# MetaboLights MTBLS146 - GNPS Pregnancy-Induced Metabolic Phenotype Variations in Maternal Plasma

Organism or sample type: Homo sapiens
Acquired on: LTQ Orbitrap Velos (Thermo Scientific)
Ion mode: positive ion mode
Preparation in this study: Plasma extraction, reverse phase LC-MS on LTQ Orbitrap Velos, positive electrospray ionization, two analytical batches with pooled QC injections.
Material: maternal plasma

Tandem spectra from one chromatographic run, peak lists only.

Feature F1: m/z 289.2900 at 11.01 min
85.096:2 88.094:28 89.081:4 102.101:2 106.094:100 107.081:10 244.290:1 270.314:19 271.332:8

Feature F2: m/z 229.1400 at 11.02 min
129.103:36 141.174:5 147.124:38 169.162:5 173.187:3 183.207:5 185.162:3 187.151:4 193.088:12 194.227:4 197.099:10 200.968:5 211.179:100 212.237:6

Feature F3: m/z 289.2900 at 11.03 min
85.123:2 88.134:25 89.140:3 102.153:2 106.111:100 107.132:8 244.308:1 270.377:21 271.376:8

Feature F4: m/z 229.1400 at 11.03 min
111.088:5 129.069:39 141.116:5 147.055:42 173.188:4 183.130:4 187.053:6 193.114:10 194.220:4 197.145:8 198.865:5 201.209:6 211.137:100 212.191:7

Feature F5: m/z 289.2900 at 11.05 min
100.056:30 160.027:30 175.197:36 201.243:48 213.156:100 215.211:77 225.040:83 229.233:46 243.194:65 256.980:80 259.297:35 273.291:65 274.264:64 281.326:35

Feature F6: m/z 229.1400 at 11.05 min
83.096:5 129.054:38 141.042:6 147.070:44 173.150:3 183.169:5 187.128:7 193.108:10 194.172:4 197.131:8 201.194:5 211.123:100 212.130:16 214.167:3

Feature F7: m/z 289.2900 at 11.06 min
88.115:36 102.142:13 103.108:1 106.112:100 107.105:9 226.278:2 245.285:2

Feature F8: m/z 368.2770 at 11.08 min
109.131:8 119.072:7 123.107:11 133.115:15 147.117:12 157.033:11 161.102:6 163.128:8 165.130:9 189.114:100 207.139:43 239.127:6 309.264:18 350.238:6

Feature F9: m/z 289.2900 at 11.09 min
85.090:2 88.110:45 106.113:100 107.119:13 244.307:12

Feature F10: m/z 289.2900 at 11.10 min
107.130:100 118.141:1 213.150:2 246.229:2 257.216:5

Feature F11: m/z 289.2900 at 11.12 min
89.119:3 106.120:100 107.104:8 226.287:3 245.278:3

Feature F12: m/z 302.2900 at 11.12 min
103.097:7 104.116:18 131.129:11 132.128:53 158.163:6 173.158:10 176.184:5 183.181:17 201.164:76 202.180:32 228.285:7 246.280:13 284.336:5 285.282:100

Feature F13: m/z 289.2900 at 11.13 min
85.110:1 88.097:40 89.088:5 102.111:20 106.127:100 107.101:11 227.256:1 271.336:72

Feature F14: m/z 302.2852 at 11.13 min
104.137:26 131.125:16 132.142:73 150.131:6 158.193:8 173.180:13 176.225:10 183.179:19 201.195:97 202.166:40 207.191:4 228.273:8 246.296:17 285.301:100

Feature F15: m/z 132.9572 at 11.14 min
87.089:6 88.045:5 88.961:75 89.903:2 101.004:57 105.059:100 106.119:5 115.110:1

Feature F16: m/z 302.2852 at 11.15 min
103.102:10 104.077:26 131.091:19 132.069:83 158.131:15 173.135:14 176.092:11 183.138:24 201.154:100 202.149:41 228.244:10 246.242:16 284.265:8 285.245:99

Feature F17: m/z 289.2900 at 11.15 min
106.132:100 107.138:10

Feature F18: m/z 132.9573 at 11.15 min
87.094:7 88.112:6 89.017:78 90.089:2 101.075:57 103.087:1 105.142:100 106.129:3

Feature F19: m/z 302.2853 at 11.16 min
103.111:10 104.118:28 131.142:20 132.129:80 150.117:7 158.149:11 173.146:13 176.150:8 183.163:22 201.175:100 202.143:42 228.233:8 246.297:16 285.281:80

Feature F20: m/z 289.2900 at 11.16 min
103.108:20 104.109:3 107.140:100 189.150:1 205.183:2 215.101:3 243.215:2 246.216:1 257.134:5 259.069:4 261.178:1 274.282:1

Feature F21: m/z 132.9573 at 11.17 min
87.079:9 88.054:6 89.002:83 101.005:69 102.071:1 103.067:1 105.090:100 117.122:1 119.021:1

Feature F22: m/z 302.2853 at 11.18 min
103.137:12 104.130:30 131.116:18 132.124:85 150.128:7 158.174:13 173.159:12 176.224:9 183.171:22 201.164:100 202.164:37 228.277:9 246.269:14 285.302:86

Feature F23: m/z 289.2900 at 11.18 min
88.121:21 106.124:51 107.129:4 245.307:1 270.341:100 271.331:18

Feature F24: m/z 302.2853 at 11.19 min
103.106:9 104.081:28 131.083:18 132.116:85 150.092:7 173.119:11 176.125:10 183.131:22 201.149:100 202.123:44 228.247:10 246.249:17 284.300:16 285.239:81

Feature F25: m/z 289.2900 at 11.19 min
88.113:20 102.143:10 106.146:51 107.102:4 226.312:1 244.358:6 270.372:100 271.360:19

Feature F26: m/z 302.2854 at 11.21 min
103.092:11 104.096:31 131.102:20 132.091:84 150.076:7 158.123:14 173.108:14 176.132:9 183.136:23 201.131:100 202.134:45 228.219:9 246.229:18 285.255:72

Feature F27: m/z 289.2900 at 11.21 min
88.113:42 89.125:2 106.140:100 107.096:5 271.341:26

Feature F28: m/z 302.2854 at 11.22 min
103.129:10 104.097:27 131.136:21 132.107:88 150.140:6 158.166:13 173.158:13 176.165:8 183.164:24 201.176:100 202.153:40 228.217:10 246.284:18 285.288:66

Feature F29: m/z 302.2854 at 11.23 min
103.072:11 104.084:29 131.082:20 132.080:84 150.095:9 158.142:15 173.127:10 176.125:11 183.129:21 201.136:100 202.179:44 228.226:9 246.302:16 285.250:62

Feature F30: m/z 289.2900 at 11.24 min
88.103:44 89.081:2 102.134:23 106.137:100 107.108:6 271.315:30 271.991:1

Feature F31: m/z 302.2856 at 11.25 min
103.112:11 104.104:29 131.135:20 132.127:86 150.128:8 155.153:5 173.133:14 176.181:9 183.162:19 201.168:100 202.177:46 228.247:9 246.268:20 285.306:52

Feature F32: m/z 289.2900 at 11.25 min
89.111:3 103.114:1 106.141:100 107.123:7 245.305:3

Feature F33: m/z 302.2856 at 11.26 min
103.090:11 104.084:29 131.145:19 132.104:85 150.089:7 158.169:12 173.140:11 176.129:9 183.149:21 201.182:100 202.155:38 228.237:8 246.306:18 285.275:46

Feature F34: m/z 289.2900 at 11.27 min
118.146:59 145.137:36 175.194:25 183.877:20 186.082:15 195.185:18 201.233:22 225.149:21 241.200:16 246.176:17 247.308:34 257.160:100 266.926:16 287.150:18

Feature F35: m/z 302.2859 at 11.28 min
103.112:11 104.085:30 131.129:20 132.119:87 150.117:8 155.145:5 158.155:13 173.125:14 176.140:9 183.169:23 201.142:100 202.168:44 246.263:15 285.257:45

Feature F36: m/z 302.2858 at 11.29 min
103.084:11 104.078:29 131.109:22 132.090:85 150.119:8 158.130:11 173.127:13 176.144:11 183.145:23 201.126:100 202.113:42 228.217:10 246.280:19 285.243:37

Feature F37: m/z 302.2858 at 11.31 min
103.098:11 104.075:29 131.142:22 132.093:87 150.069:7 158.140:12 173.142:14 176.147:10 183.127:21 201.132:100 202.131:44 228.232:9 246.266:17 285.271:36

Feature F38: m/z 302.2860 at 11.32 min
103.107:12 104.103:29 131.115:20 132.122:91 150.136:8 158.172:13 173.153:13 176.175:9 183.146:22 201.151:100 202.174:42 228.237:8 246.269:17 285.286:29

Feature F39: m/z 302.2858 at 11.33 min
103.101:12 104.103:31 131.118:21 132.108:91 150.114:8 158.183:14 173.121:13 176.144:10 183.155:22 201.161:100 202.153:42 228.263:10 246.263:15 285.229:25

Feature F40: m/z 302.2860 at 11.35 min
103.095:14 104.073:31 131.127:23 132.101:98 150.125:8 158.151:14 173.135:13 176.156:11 183.124:21 201.136:100 202.131:43 228.227:10 246.283:17 285.242:21

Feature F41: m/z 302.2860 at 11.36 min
103.129:13 104.105:36 131.142:26 132.121:100 150.105:9 158.160:16 173.133:11 176.152:10 183.154:20 201.153:94 202.159:41 228.242:9 246.309:16 285.270:15

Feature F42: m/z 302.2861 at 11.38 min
103.094:14 104.076:37 131.098:30 132.069:100 158.137:16 173.089:12 176.132:12 183.135:18 201.129:85 202.149:39 228.207:9 246.240:15 284.299:8 285.237:9

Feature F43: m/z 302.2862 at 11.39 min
103.140:14 104.117:36 131.143:25 132.133:100 150.144:9 155.151:5 158.170:16 173.145:10 176.172:12 183.166:16 201.177:79 202.175:36 258.316:4 285.280:6

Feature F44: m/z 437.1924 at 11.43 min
243.205:3 259.217:3 303.206:100 304.190:2 377.264:5 379.329:1 391.265:3 393.371:2 405.233:6 407.246:10 409.305:2 418.464:2 419.306:9 420.439:2

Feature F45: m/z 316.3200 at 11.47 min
215.218:73 216.213:53 228.280:39 243.194:26 257.301:40 259.263:25 270.274:33 271.226:100 273.261:54 284.265:38 285.247:32 287.278:22 288.191:24 300.105:21

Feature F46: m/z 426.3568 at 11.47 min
149.140:10 157.054:13 163.147:11 177.203:11 227.178:11 241.192:19 255.216:27 265.316:55 269.238:31 283.277:39 297.297:34 311.322:32 325.365:12 367.399:100

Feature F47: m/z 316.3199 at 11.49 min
118.157:22 146.145:100 158.198:54 215.226:66 216.275:58 257.307:24 258.310:21 270.331:26 271.193:83 273.205:45 284.220:37 285.098:36 286.264:28 297.692:82

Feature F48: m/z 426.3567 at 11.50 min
149.166:9 157.066:12 163.205:9 181.186:9 195.190:9 209.242:9 227.203:11 241.263:17 255.257:24 269.283:31 283.310:38 297.309:34 311.305:31 367.391:100

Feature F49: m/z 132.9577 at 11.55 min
87.117:9 88.053:4 88.990:87 90.010:3 101.015:100 103.048:4 105.103:32 115.118:2 119.065:3

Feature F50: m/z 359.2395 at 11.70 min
167.045:5 185.211:30 209.040:6 269.227:6 285.184:9 299.075:100 303.289:10 309.341:6 312.338:6 313.150:19 327.163:47 329.338:7 331.306:8 341.334:61

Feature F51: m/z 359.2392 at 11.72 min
167.110:6 185.186:28 215.208:8 279.329:5 285.056:5 299.091:100 303.282:11 313.344:18 315.046:15 323.357:5 327.316:48 329.197:5 341.322:43 343.224:6

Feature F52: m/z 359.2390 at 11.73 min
167.214:6 185.232:28 209.069:5 285.026:10 295.325:5 299.090:100 300.230:7 303.290:18 313.344:19 315.352:9 316.326:5 327.361:46 341.345:41 343.329:6

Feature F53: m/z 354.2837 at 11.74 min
103.090:100 119.120:1 163.105:1 175.072:83 192.075:1 335.399:1 337.176:24

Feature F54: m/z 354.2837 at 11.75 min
103.113:100 119.105:1 163.132:1 175.125:83 322.295:1 335.186:1 337.322:19

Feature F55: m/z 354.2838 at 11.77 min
103.087:100 163.125:1 175.087:79 322.193:1 337.280:20

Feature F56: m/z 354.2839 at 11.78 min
103.113:100 119.119:1 163.210:1 175.082:84 322.207:1 337.165:23

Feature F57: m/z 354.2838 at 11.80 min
103.100:100 119.090:1 163.125:1 175.098:89 322.257:1 335.369:1 337.323:18

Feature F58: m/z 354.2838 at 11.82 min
103.115:100 119.106:1 163.153:2 175.127:86 308.298:1 322.322:2 335.334:1 337.345:21

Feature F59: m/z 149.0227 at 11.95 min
85.055:1 106.027:2 114.984:1 116.985:100 119.001:26 121.095:60 122.051:5 131.148:3 132.121:1 133.104:2 134.158:2 142.109:1 145.035:3

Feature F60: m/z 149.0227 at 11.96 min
85.101:7 105.135:2 116.990:100 118.969:27 119.927:2 121.116:90 122.001:2 128.987:4 130.129:3 131.094:7 135.028:3 141.183:2 145.004:2
